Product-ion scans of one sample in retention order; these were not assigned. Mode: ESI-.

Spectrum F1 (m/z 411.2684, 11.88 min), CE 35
strong (>30%): 78.918 121.052 139.006 314.978 341.178 366.167

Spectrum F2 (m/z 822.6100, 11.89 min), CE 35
strong (>30%): 104.916 104.960 132.178 159.898 168.204 180.109 194.175 237.052 362.379 456.414

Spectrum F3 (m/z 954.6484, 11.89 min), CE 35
strong (>30%): 778.541 910.644
medium (5-30%): 126.027 145.033 152.865 184.135 195.102 205.203 235.102 249.810 257.806 270.903 486.496 492.084 773.138 777.554 820.586 830.031

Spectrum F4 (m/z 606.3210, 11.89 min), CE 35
strong (>30%): 100.925 191.033 480.298 570.346

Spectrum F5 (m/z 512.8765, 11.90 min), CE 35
strong (>30%): 104.953 112.985 168.100 240.928

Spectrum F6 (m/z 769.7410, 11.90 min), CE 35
strong (>30%): 769.741
medium (5-30%): 199.169 227.201 255.231 281.247
weak (<5%): 104.853 116.144 126.069 126.078 141.021 152.880 167.880 275.693 333.807 371.156 481.962

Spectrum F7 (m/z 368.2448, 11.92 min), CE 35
strong (>30%): 108.094 158.169 163.017 178.999 224.076 254.049 269.843 296.096 324.092

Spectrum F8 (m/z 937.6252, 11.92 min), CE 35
strong (>30%): 892.621
medium (5-30%): 139.889 152.898 169.118 184.017 204.903 234.735 258.831 482.150 530.292 847.877 911.981
weak (<5%): 96.872 101.982 102.999 104.920 106.092 152.192

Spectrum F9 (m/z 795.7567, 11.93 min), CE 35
strong (>30%): 795.756
medium (5-30%): 104.905 109.083 122.036 146.140 202.886 204.858 210.877 214.765 218.968 222.118 253.216 281.247 283.260 292.114 513.231 627.518 759.613

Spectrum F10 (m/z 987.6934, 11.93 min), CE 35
strong (>30%): 941.779
medium (5-30%): 819.581
weak (<5%): 104.892 112.985 145.118 181.824 440.431

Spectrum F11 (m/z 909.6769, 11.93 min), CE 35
strong (>30%): 113.098 263.240 309.336 366.102 567.270 612.953 805.175

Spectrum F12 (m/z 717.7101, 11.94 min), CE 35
strong (>30%): 255.233 717.715
medium (5-30%): 109.912 227.202 282.987 576.018

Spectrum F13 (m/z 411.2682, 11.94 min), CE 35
strong (>30%): 77.023 78.918 104.878 108.123 215.904 220.983 264.302 266.897 270.066 295.811 314.295 326.954 371.903

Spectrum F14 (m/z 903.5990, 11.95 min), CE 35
strong (>30%): 112.985 177.029 210.202 342.999 623.567
medium (5-30%): 99.968

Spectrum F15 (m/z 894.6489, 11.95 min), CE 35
strong (>30%): 96.879 99.882 104.878 193.824 195.773 228.787 401.158 569.833

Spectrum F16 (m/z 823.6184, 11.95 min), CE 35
strong (>30%): 777.532
medium (5-30%): 92.908 105.086 121.120 153.951 153.958 216.024 307.322 334.368 436.917 473.741

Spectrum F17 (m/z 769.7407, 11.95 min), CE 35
strong (>30%): 769.741
medium (5-30%): 199.169 253.216 255.231 281.247 515.419 705.491
weak (<5%): 95.956 123.870 245.277 294.743

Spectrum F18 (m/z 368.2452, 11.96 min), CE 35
strong (>30%): 69.063 79.873 92.000 199.044 224.077 296.097 324.092

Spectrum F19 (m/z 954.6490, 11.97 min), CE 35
strong (>30%): 778.542 910.646
medium (5-30%): 104.974 246.021 250.303 275.806 549.401 639.511 657.371 777.535 820.580 892.628

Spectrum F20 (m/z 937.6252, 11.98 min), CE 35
strong (>30%): 893.621
medium (5-30%): 95.076 96.112 99.919 99.981 102.994 103.013 104.033 166.079 193.093 195.802 297.025 454.894 456.145 517.139 530.231

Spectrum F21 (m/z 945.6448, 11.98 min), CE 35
strong (>30%): 112.985 413.358 415.688 450.906 588.362 778.536 925.233
medium (5-30%): 99.121 127.863

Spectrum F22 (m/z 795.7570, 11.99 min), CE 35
strong (>30%): 281.247 795.756
medium (5-30%): 91.006 95.020 147.028 156.942 395.234 489.917 502.974 516.952 605.026 627.520 759.621

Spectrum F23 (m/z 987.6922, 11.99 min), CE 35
strong (>30%): 941.780
medium (5-30%): 819.582
weak (<5%): 112.985 126.033 133.883 145.954 148.119 158.037 349.163 469.089 482.314 687.486 810.567 870.426 941.631 941.648

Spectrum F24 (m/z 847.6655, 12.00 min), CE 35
strong (>30%): 627.518 669.564 801.661
medium (5-30%): 109.926 150.904 167.898 184.857 190.927 217.166 281.949 325.208 350.235 409.056 594.586

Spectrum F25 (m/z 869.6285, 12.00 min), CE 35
strong (>30%): 99.026 104.130 171.868 190.152 448.334 508.111 759.687

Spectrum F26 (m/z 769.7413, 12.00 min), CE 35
strong (>30%): 769.741
medium (5-30%): 104.907 108.143 121.900 134.078 148.874 223.011 225.123 253.216 281.247 339.666 683.748
weak (<5%): 93.988

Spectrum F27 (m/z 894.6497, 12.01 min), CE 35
strong (>30%): 99.127 114.891 123.863 166.978 210.077 262.188 870.084 890.800

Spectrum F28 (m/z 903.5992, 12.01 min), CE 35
strong (>30%): 99.855 112.985 119.048 180.826 221.839 331.346 387.897 547.189 587.081
medium (5-30%): 102.972 104.889 117.109

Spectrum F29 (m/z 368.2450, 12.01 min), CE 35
strong (>30%): 224.076 296.096 324.092
medium (5-30%): 64.934 95.927 199.044 237.283

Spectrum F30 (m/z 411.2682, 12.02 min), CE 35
strong (>30%): 71.034 73.982 78.918 88.906 130.160 156.046 168.943 191.897 228.946 231.734 258.835 284.918

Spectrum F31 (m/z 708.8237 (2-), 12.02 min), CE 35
strong (>30%): 147.315 173.408
medium (5-30%): 129.996 132.288 143.360 147.296 147.304 147.323 147.333 164.926 172.303 232.914 233.438 281.310 368.888 401.739 413.895 436.875

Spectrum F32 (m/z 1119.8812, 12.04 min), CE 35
strong (>30%): 941.780
medium (5-30%): 177.835 197.018 230.860 235.222 315.275 751.386
weak (<5%): 112.043

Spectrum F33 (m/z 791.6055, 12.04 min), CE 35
strong (>30%): 627.518 655.550 745.600
medium (5-30%): 90.935 109.964 207.033 216.837 286.118 336.053 438.740 729.974 745.397

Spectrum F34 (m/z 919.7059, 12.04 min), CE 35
strong (>30%): 742.607 874.703
medium (5-30%): 741.605
weak (<5%): 610.511 628.518

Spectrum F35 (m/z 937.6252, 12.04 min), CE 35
strong (>30%): 892.623
medium (5-30%): 131.922 194.834 368.415 444.447 489.729 640.588 661.555 760.532 876.590 898.209
weak (<5%): 97.957 99.958 119.118

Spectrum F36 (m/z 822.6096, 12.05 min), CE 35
strong (>30%): 131.876 139.910 206.826 235.834 243.196 251.874 294.200 301.230 397.991

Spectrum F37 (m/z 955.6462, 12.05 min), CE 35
strong (>30%): 910.645
medium (5-30%): 142.145 174.156 204.225 251.183 269.175 270.169 284.729 294.743 307.713 603.914 630.005 778.541 820.582 848.170

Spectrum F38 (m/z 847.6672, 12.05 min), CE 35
strong (>30%): 627.518 669.563 801.661
medium (5-30%): 102.008 108.057 115.094 118.027 122.010 164.103 198.091 311.123 315.248 391.653 396.672

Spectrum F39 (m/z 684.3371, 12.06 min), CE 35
strong (>30%): 112.985 505.317 506.320 638.416
medium (5-30%): 144.020 145.074 185.148 208.163 280.182 294.367 415.707 659.119 667.261

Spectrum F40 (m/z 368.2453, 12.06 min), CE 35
strong (>30%): 224.076 296.096 324.092
medium (5-30%): 64.907 70.100 344.316

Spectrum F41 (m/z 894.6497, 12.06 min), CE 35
strong (>30%): 112.001 116.044 116.069 119.070 121.840 135.948 151.037 196.099 338.320 505.795 684.900 721.770 776.451

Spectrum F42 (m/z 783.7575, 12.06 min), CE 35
strong (>30%): 783.757
medium (5-30%): 93.983 99.042 117.941 120.939 150.949 173.168 255.231 257.822 269.247 290.236 290.927 342.169 478.199 581.986

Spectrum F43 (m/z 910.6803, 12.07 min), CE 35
strong (>30%): 112.869 196.043 247.035 371.832 449.408 539.720

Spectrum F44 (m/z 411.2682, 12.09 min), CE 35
strong (>30%): 67.939 71.970 78.918 105.001 137.033 252.890 301.890

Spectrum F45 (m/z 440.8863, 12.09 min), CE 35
strong (>30%): 146.960 174.955 304.913
medium (5-30%): 149.984 166.143 239.933 341.803 425.111

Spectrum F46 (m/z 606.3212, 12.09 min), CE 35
strong (>30%): 100.933 104.970 190.934 480.294

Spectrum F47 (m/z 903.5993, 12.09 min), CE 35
strong (>30%): 112.985 208.763 221.088 222.006 277.259 331.382 343.951 514.494 715.153 716.137 789.600
medium (5-30%): 104.966 121.103 121.866 131.085 134.022 149.935 190.917

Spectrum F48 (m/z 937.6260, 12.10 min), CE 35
strong (>30%): 892.622
medium (5-30%): 152.951 237.034 273.845 394.933 493.394 584.005
weak (<5%): 135.003 143.103

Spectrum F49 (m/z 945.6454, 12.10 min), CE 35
strong (>30%): 112.985 353.389 470.566 478.092 580.005
medium (5-30%): 107.856 113.885 142.057 147.191

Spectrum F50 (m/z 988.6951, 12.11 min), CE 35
strong (>30%): 942.783
medium (5-30%): 112.985 820.585
weak (<5%): 98.939 104.882 125.891 138.054 143.065 152.024 852.271

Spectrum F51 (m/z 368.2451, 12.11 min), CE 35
strong (>30%): 224.076 296.096 324.092
medium (5-30%): 66.074 99.056 172.917 236.056

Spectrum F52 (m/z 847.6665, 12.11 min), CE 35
strong (>30%): 627.519 669.565 801.662
medium (5-30%): 96.905 104.937 139.836 157.176 514.821 621.218

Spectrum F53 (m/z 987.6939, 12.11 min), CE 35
strong (>30%): 941.780
medium (5-30%): 112.985 819.583
weak (<5%): 216.860 246.871 255.857 328.269 532.445 687.483 701.641 779.707 842.308 923.772

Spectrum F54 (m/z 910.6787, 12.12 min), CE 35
strong (>30%): 96.968 125.043 129.102 153.100 166.124 172.975 312.298 411.316 411.492 537.643 664.257 839.933

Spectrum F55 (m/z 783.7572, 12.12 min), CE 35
strong (>30%): 783.756
medium (5-30%): 106.946 108.943 128.833 153.149 156.064 158.968 207.160 241.216 255.231 269.247 284.964 352.776 717.211 765.565

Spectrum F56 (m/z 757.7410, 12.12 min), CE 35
strong (>30%): 757.742
medium (5-30%): 88.107 104.863 114.875 115.902 115.938 155.891 158.067 165.793 219.867 241.216 255.231 269.248 369.966 735.197

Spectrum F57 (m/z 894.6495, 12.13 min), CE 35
strong (>30%): 104.928 118.134 129.020 133.160 177.928 229.851 248.167 268.305 280.337 332.769 336.320 355.063 363.767 404.389 413.053 501.539 795.686 888.534

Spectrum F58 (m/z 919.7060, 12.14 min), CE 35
strong (>30%): 742.607 874.702
medium (5-30%): 741.604
weak (<5%): 610.509 628.519

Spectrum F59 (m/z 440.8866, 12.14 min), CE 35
strong (>30%): 146.960 174.955 304.912
medium (5-30%): 213.998 258.273 283.230 302.296

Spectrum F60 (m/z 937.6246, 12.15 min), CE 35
strong (>30%): 892.622
medium (5-30%): 103.854 180.205 267.944 341.157 421.041 579.193 760.529
weak (<5%): 95.133 98.868 104.866 104.870 117.989

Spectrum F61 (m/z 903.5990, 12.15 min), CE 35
strong (>30%): 112.985 119.867 176.198 256.110 516.239 524.622 808.117
medium (5-30%): 100.917 117.948 123.889 127.067 134.990

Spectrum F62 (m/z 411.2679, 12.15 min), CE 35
strong (>30%): 65.923 78.918 103.072 121.131 240.293 255.246 289.025 336.358

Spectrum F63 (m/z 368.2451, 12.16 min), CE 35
strong (>30%): 72.923 163.002 224.076 324.091
medium (5-30%): 95.112 104.953

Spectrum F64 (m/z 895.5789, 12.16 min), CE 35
strong (>30%): 820.792 849.573
medium (5-30%): 111.022 127.027 131.163 150.977 182.024 195.952 212.029 275.013 410.350

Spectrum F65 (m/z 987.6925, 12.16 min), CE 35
strong (>30%): 941.779
medium (5-30%): 819.580
weak (<5%): 112.985 348.242 409.172 494.085 696.280

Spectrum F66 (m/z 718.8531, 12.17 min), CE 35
strong (>30%): 174.956 242.943 605.403
medium (5-30%): 92.089 100.933 128.914 210.095 323.905

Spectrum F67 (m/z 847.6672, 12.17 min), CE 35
strong (>30%): 627.519 669.564 801.660
medium (5-30%): 101.953 121.052 134.073 168.852 685.685 741.601

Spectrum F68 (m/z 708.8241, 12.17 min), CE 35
strong (>30%): 164.927 174.956 194.226 224.941 232.915 280.133 360.371 368.889 442.067 453.171 574.513 580.488

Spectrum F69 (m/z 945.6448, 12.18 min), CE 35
strong (>30%): 104.891 111.076 112.985 123.884 154.003 312.018 397.279 453.773 823.088 887.403 940.933
medium (5-30%): 104.084

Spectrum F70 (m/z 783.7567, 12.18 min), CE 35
strong (>30%): 783.756
medium (5-30%): 91.961 203.876 207.798 235.920 280.901 473.256 515.610 552.332 641.708 741.551

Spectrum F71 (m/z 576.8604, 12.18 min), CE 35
strong (>30%): 174.955 304.912
medium (5-30%): 81.075 112.011 184.136 197.972 217.003 310.018 495.565

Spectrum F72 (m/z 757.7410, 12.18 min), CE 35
strong (>30%): 542.515 757.739
medium (5-30%): 87.875 149.151 172.047 182.182 306.964

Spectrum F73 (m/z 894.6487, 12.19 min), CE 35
strong (>30%): 125.987 170.832 229.829 314.680 314.734 316.895 353.853 398.206 410.979 568.534 583.382 618.262 630.625 703.784 716.479

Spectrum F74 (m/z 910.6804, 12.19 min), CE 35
strong (>30%): 104.853 114.932 115.922 126.934 134.904 143.866 190.908 228.831 242.761 246.962 287.933 309.795 420.693 864.665 888.293

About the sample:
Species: Homo sapiens
MS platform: Obitrap ID-X Tribrid
Sample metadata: time: 219 days post-mortem; method: HILIC, negative ESI, metabolomics; decomposition stage: Skeletonised; material: tibial bone; clinical group: deceased body donor
Project: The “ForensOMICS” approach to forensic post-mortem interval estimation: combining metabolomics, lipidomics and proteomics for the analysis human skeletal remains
